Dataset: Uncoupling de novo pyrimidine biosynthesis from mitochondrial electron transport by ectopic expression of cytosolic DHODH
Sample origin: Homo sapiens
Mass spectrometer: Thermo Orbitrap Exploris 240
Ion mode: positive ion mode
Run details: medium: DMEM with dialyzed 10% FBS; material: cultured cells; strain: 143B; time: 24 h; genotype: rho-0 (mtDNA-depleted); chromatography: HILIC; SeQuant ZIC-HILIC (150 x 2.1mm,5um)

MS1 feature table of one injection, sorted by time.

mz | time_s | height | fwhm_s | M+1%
74.096 | 407 | 6.4e5 | 65 | -
292.036 | 407 | 1.9e5 | 9 | -
261.121 | 407 | 1.0e5 | 10 | -
244.118 | 407 | 9.4e4 | 26 | -
349.994 | 407 | 7.0e4 | 7 | -
351.991 | 407 | 5.0e4 | 7 | -
284.134 | 408 | 2.5e5 | 13 | -
80.948 | 408 | 1.5e5 | 12 | -
294.033 | 408 | 8.0e4 | 7 | -
298.097 | 410 | 1.4e5 | 27 | -
297.242 | 410 | 8.9e4 | 64 | -
412.036 | 411 | 1.3e5 | 10 | -
222.097 | 411 | 7.8e4 | 21 | -
395.160 | 411 | 5.6e4 | 8 | -
284.197 | 412 | 3.4e5 | 19 | 18
565.165 | 412 | 1.8e5 | 15 | -
322.107 | 412 | 1.2e5 | 13 | -
236.150 | 412 | 1.1e5 | 10 | -
156.981 | 412 | 9.3e4 | 28 | -
158.154 | 412 | 7.9e4 | 28 | -
372.084 | 412 | 6.5e4 | 10 | -
414.033 | 412 | 5.3e4 | 11 | -
403.132 | 412 | 1.4e5 | 8 | -
422.106 | 412 | 1.2e5 | 11 | -
350.102 | 412 | 1.1e5 | 13 | -
257.153 | 412 | 1.0e5 | 14 | -
342.202 | 412 | 6.1e4 | 18 | -
429.159 | 412 | 5.6e4 | 10 | -
384.150 | 413 | 2.5e5 | 23 | -
147.022 | 413 | 1.7e5 | 12 | -
90.055 | 413 | 7.3e4 | 17 | -
117.066 | 413 | 5.6e4 | 28 | -
354.077 | 414 | 7.5e5 | 13 | 12
355.171 | 414 | 5.8e5 | 8 | 15
663.184 | 414 | 3.7e5 | 8 | 30
429.208 | 414 | 1.7e5 | 13 | 22
314.085 | 414 | 1.1e5 | 9 | -
619.219 | 414 | 1.0e5 | 7 | 36
88.112 | 414 | 7.5e4 | 21 | -
204.098 | 414 | 6.9e4 | 9 | -
183.102 | 414 | 5.8e4 | 66 | -
641.201 | 415 | 9.7e5 | 7 | 28
543.183 | 415 | 7.6e5 | 11 | 19
413.177 | 415 | 5.0e5 | 8 | 14
348.069 | 415 | 4.4e5 | 10 | 14
685.165 | 415 | 1.5e5 | 9 | 26
370.051 | 415 | 9.6e4 | 12 | -
320.109 | 415 | 5.9e4 | 7 | -
521.201 | 415 | 5.6e4 | 9 | -
428.276 | 415 | 5.3e4 | 16 | -
315.159 | 416 | 1.2e5 | 16 | -
224.113 | 416 | 7.4e4 | 75 | -
487.214 | 416 | 7.4e4 | 12 | -
256.081 | 416 | 7.0e4 | 7 | -
226.080 | 416 | 5.5e4 | 17 | -
212.090 | 417 | 1.2e5 | 13 | -
401.195 | 417 | 5.9e4 | 16 | -
74.060 | 418 | 9.5e5 | 4 | -
260.172 | 418 | 2.1e5 | 10 | -
274.187 | 418 | 1.4e5 | 11 | -
334.100 | 418 | 9.1e4 | 12 | -
209.173 | 418 | 5.3e4 | 29 | -
589.198 | 419 | 6.5e5 | 10 | 22
214.100 | 419 | 1.5e5 | 4 | -
220.133 | 419 | 1.1e5 | 31 | -
168.077 | 419 | 8.0e4 | 14 | -
212.104 | 419 | 7.2e4 | 15 | -
106.086 | 419 | 7.0e4 | 23 | -
342.166 | 419 | 5.4e4 | 15 | -
195.123 | 420 | 7.0e5 | 6 | -
429.171 | 420 | 3.9e5 | 9 | 18
400.244 | 420 | 1.2e5 | 26 | -
339.264 | 420 | 1.2e5 | 22 | -
269.248 | 420 | 6.1e4 | 68 | -
86.060 | 421 | 3.7e5 | 28 | -
212.090 | 421 | 2.2e5 | 10 | -
228.196 | 421 | 1.3e5 | 21 | -
617.220 | 421 | 1.1e5 | 8 | -
423.183 | 421 | 1.0e5 | 24 | -
832.115 | 421 | 9.2e4 | 10 | -
223.180 | 421 | 6.9e4 | 22 | -
97.991 | 421 | 6.5e4 | 18 | -
146.980 | 421 | 5.9e4 | 15 | -
128.107 | 421 | 5.5e4 | 6 | -
197.117 | 421 | 5.2e4 | 10 | -
156.991 | 421 | 5.2e4 | 15 | -
245.113 | 421 | 5.1e4 | 21 | -
104.107 | 422 | 6.4e5 | 6 | -
194.102 | 422 | 3.4e5 | 31 | -
233.113 | 422 | 2.3e5 | 10 | -
611.180 | 422 | 2.1e5 | 10 | 27
216.066 | 422 | 1.0e5 | 10 | -
405.190 | 422 | 9.9e4 | 7 | -
371.316 | 422 | 8.8e4 | 32 | -
383.218 | 422 | 7.4e4 | 11 | -
255.195 | 422 | 5.4e4 | 68 | -
246.181 | 422 | 5.1e4 | 13 | -
212.102 | 423 | 1.7e5 | 33 | -
176.092 | 423 | 1.4e5 | 24 | -
786.601 | 423 | 1.3e5 | 20 | 46
